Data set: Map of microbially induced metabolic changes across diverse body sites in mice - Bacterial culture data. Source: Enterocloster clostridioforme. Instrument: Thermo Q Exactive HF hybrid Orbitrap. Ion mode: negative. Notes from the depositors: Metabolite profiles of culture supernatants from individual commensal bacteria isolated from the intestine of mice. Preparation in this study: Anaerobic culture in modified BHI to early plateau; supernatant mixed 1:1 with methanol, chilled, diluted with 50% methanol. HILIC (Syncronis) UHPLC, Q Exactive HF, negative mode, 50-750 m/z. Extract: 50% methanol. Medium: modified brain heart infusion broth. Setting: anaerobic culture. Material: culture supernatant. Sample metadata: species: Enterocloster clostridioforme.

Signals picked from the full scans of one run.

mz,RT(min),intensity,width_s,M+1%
430.027,7.32,1.3e4,24,-
406.196,7.32,1.2e4,9,-
147.938,7.32,1.1e4,41,-
105.989,7.33,7.0e4,53,-
431.228,7.33,3.8e4,8,20
180.875,7.33,1.9e4,12,-
240.098,7.33,1.2e4,4,-
83.025,7.36,1.0e4,34,-
232.931,7.36,9.7e3,42,-
318.148,7.37,1.5e4,5,-
231.134,7.37,1.4e4,8,-
146.082,7.38,3.9e4,5,-
333.074,7.38,3.2e4,5,-
329.988,7.38,2.7e4,5,-
358.197,7.38,2.1e4,8,20
272.160,7.38,2.1e4,5,-
214.069,7.38,1.3e4,5,-
388.020,7.38,1.3e4,4,-
397.975,7.38,1.2e4,6,-
260.005,7.38,1.2e4,6,-
255.131,7.40,8.0e4,6,11
252.045,7.40,3.3e4,5,-
320.032,7.40,2.5e4,5,-
342.176,7.40,1.4e4,5,-
287.955,7.40,1.2e4,7,-
378.165,7.40,1.2e4,5,-
323.118,7.40,1.0e4,5,-
384.027,7.41,6.2e4,5,12
270.035,7.41,2.6e4,5,-
452.014,7.41,2.0e4,5,-
187.941,7.41,1.7e4,34,-
397.068,7.41,1.6e4,4,-
303.166,7.41,1.5e4,5,-
257.161,7.41,1.5e4,5,-
279.134,7.41,1.4e4,6,-
306.011,7.41,1.3e4,4,-
286.956,7.41,1.2e4,8,-
386.239,7.41,1.2e4,4,-
283.957,7.41,1.1e4,7,-
200.032,7.41,1.1e4,5,-
699.318,7.41,9.9e3,5,-
338.022,7.41,9.5e3,5,-
467.988,7.41,9.5e3,5,-
84.990,7.42,9.1e4,11,-
332.014,7.42,7.2e4,5,12
465.171,7.42,6.2e4,5,-
325.995,7.42,5.6e4,5,12
238.024,7.42,2.9e4,5,-
153.031,7.42,2.6e4,4,-
400.001,7.42,2.4e4,5,-
202.048,7.42,2.4e4,5,-
156.063,7.42,2.2e4,7,-
451.108,7.42,1.9e4,3,-
289.955,7.42,1.9e4,8,-
228.084,7.42,1.9e4,9,-
142.981,7.42,1.8e4,7,-
560.273,7.42,1.8e4,10,24
533.158,7.42,1.8e4,5,22
103.003,7.42,1.7e4,24,-
140.985,7.42,1.6e4,26,-
347.977,7.42,1.5e4,5,-
348.158,7.42,1.5e4,8,-
405.102,7.42,1.4e4,3,-
194.891,7.42,1.2e4,36,-
119.975,7.42,1.2e4,9,-
415.254,7.42,1.1e4,5,-
285.955,7.42,1.1e4,5,-
215.055,7.42,1.0e4,12,-
219.076,7.42,9.5e3,8,-
135.970,7.43,4.6e4,30,-
388.147,7.43,1.7e4,5,-
113.008,7.45,3.1e4,2,-
398.189,7.46,3.3e4,10,18
350.170,7.46,2.7e4,6,19
184.072,7.46,1.9e4,5,-
401.238,7.46,1.8e4,5,15
286.103,7.46,1.8e4,6,-
269.110,7.46,1.7e4,5,-
297.144,7.47,1.3e4,4,-
595.271,7.48,2.7e4,7,32
545.280,7.48,1.7e4,8,25
369.224,7.48,1.4e4,4,-
192.077,7.48,9.8e3,32,-
286.176,7.50,5.1e4,13,19
192.928,7.50,3.6e4,5,-
587.266,7.50,2.7e4,5,23
288.122,7.50,1.2e4,5,-
387.113,7.50,1.1e4,10,-
240.098,7.50,9.4e3,4,-
213.123,7.51,4.3e4,11,13
749.348,7.51,4.1e4,24,-
153.031,7.51,3.0e4,4,-
84.009,7.51,2.0e4,19,-
123.911,7.51,1.1e4,22,-
182.045,7.51,1.1e4,5,-
134.865,7.52,6.4e4,10,-
245.095,7.52,1.7e4,8,-
159.867,7.52,9.6e3,11,-
159.869,7.53,7.4e4,14,-
284.098,7.53,4.6e4,56,12
